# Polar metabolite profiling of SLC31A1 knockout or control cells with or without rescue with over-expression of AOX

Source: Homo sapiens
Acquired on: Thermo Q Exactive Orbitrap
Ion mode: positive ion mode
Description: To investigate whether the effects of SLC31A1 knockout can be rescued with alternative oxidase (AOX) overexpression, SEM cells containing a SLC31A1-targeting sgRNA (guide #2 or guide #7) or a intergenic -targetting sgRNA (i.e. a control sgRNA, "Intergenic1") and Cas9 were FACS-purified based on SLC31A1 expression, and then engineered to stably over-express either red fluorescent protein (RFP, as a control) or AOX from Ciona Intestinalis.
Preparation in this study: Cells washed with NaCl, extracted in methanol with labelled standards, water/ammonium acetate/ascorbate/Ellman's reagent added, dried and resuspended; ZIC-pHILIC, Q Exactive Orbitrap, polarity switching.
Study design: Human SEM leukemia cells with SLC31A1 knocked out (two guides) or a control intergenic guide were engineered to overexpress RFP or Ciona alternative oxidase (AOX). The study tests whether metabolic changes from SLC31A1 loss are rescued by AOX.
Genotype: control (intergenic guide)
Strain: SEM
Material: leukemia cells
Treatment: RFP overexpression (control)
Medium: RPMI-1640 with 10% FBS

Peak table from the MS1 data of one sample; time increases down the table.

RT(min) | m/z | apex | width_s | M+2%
1.63 | 886.624 | 1.2e5 | 10 | -
1.63 | 209.117 | 1.2e5 | 15 | -
1.63 | 277.237 | 1.2e5 | 16 | -
1.63 | 219.195 | 9.3e4 | 12 | -
1.63 | 81.617 | 8.1e4 | 16 | -
1.63 | 82.731 | 7.8e4 | 10 | -
1.63 | 79.952 | 7.0e4 | 9 | -
1.63 | 700.522 | 6.7e4 | 12 | -
1.66 | 678.464 | 3.6e5 | 13 | -
1.66 | 87.623 | 3.5e5 | 13 | -
1.66 | 678.498 | 2.6e5 | 15 | -
1.66 | 689.552 | 2.5e5 | 16 | -
1.66 | 293.196 | 2.4e5 | 13 | -
1.66 | 264.159 | 2.3e5 | 13 | -
1.66 | 101.060 | 2.1e5 | 21 | -
1.66 | 277.200 | 2.0e5 | 12 | -
1.66 | 387.192 | 2.0e5 | 10 | -
1.66 | 294.226 | 1.9e5 | 13 | -
1.66 | 184.069 | 1.9e5 | 24 | -
1.66 | 368.262 | 1.9e5 | 13 | -
1.66 | 384.294 | 1.8e5 | 13 | -
1.66 | 636.419 | 1.8e5 | 13 | -
1.66 | 508.302 | 1.7e5 | 7 | -
1.66 | 554.285 | 1.7e5 | 10 | -
1.66 | 662.436 | 1.6e5 | 7 | -
1.66 | 159.065 | 1.6e5 | 15 | -
1.66 | 322.294 | 1.6e5 | 15 | -
1.66 | 82.951 | 1.2e5 | 19 | -
1.66 | 714.538 | 1.1e5 | 13 | -
1.66 | 620.388 | 9.8e4 | 13 | -
1.66 | 890.655 | 9.6e4 | 22 | -
1.66 | 354.336 | 9.2e4 | 9 | -
1.68 | 622.403 | 2.0e5 | 13 | -
1.68 | 123.080 | 1.5e5 | 42 | -
1.68 | 781.586 | 1.5e5 | 36 | -
1.68 | 470.067 | 1.4e5 | 21 | -
1.68 | 648.420 | 1.0e5 | 12 | -
1.68 | 316.211 | 1.0e5 | 10 | -
1.71 | 78.174 | 3.4e5 | 16 | -
1.71 | 191.128 | 2.9e5 | 124 | -
1.71 | 572.332 | 2.4e5 | 12 | -
1.71 | 550.351 | 2.1e5 | 13 | -
1.71 | 731.601 | 1.9e5 | 24 | -
1.71 | 760.634 | 1.9e5 | 19 | -
1.71 | 279.180 | 1.8e5 | 12 | -
1.71 | 87.734 | 1.8e5 | 37 | -
1.71 | 78.285 | 1.5e5 | 18 | -
1.71 | 193.159 | 1.3e5 | 49 | -
1.71 | 594.376 | 1.2e5 | 12 | -
1.71 | 310.222 | 1.2e5 | 13 | -
1.71 | 192.138 | 1.2e5 | 36 | -
1.71 | 296.206 | 1.1e5 | 10 | -
1.71 | 235.154 | 7.1e4 | 27 | -
1.73 | 239.128 | 2.5e5 | 15 | -
1.73 | 358.367 | 2.0e5 | 27 | -
1.73 | 608.391 | 1.9e5 | 18 | -
1.73 | 209.154 | 1.6e5 | 49 | -
1.73 | 82.955 | 1.3e5 | 24 | -
1.73 | 733.582 | 1.3e5 | 12 | -
1.73 | 81.618 | 1.0e5 | 27 | -
1.73 | 269.138 | 1.0e5 | 12 | -
1.73 | 175.148 | 1.0e5 | 60 | -
1.73 | 717.586 | 9.5e4 | 21 | -
1.73 | 522.319 | 9.3e4 | 7 | -
1.73 | 150.027 | 7.8e4 | 42 | -
1.73 | 137.096 | 6.3e4 | 59 | -
1.76 | 87.397 | 2.6e5 | 31 | -
1.76 | 482.323 | 1.5e5 | 13 | -
1.76 | 729.586 | 1.5e5 | 13 | -
1.76 | 211.169 | 1.4e5 | 48 | -
1.76 | 776.602 | 1.3e5 | 24 | -
1.76 | 177.074 | 1.3e5 | 33 | -
1.76 | 326.253 | 1.1e5 | 13 | -
1.76 | 254.211 | 9.9e4 | 28 | -
1.76 | 330.336 | 9.0e4 | 24 | -
1.76 | 722.592 | 8.6e4 | 18 | -
1.76 | 161.165 | 7.0e4 | 93 | -
1.78 | 824.646 | 2.1e5 | 31 | -
1.78 | 295.211 | 1.9e5 | 27 | -
1.78 | 510.391 | 1.6e5 | 12 | -
1.78 | 811.663 | 1.5e5 | 45 | -
1.78 | 508.375 | 1.4e5 | 15 | -
1.78 | 777.552 | 1.3e5 | 25 | -
1.78 | 864.569 | 1.2e5 | 33 | -
1.78 | 380.164 | 1.1e5 | 36 | -
1.78 | 306.125 | 1.0e5 | 28 | -
1.78 | 195.138 | 8.0e4 | 9 | -
1.78 | 281.139 | 5.8e4 | 31 | -
1.81 | 91.054 | 9.2e4 | 36 | -
1.81 | 785.645 | 6.8e4 | 43 | -
1.81 | 606.371 | 6.0e4 | 19 | -
1.83 | 167.107 | 7.7e4 | 62 | -
1.83 | 494.324 | 6.6e4 | 9 | -
1.83 | 584.355 | 5.9e4 | 9 | -
1.85 | 87.623 | 3.1e5 | 12 | -
1.85 | 775.633 | 2.7e5 | 55 | -
1.85 | 816.638 | 2.4e5 | 58 | -
1.85 | 393.158 | 2.0e5 | 19 | -
1.85 | 520.332 | 1.7e5 | 15 | -
1.85 | 755.568 | 1.4e5 | 51 | -
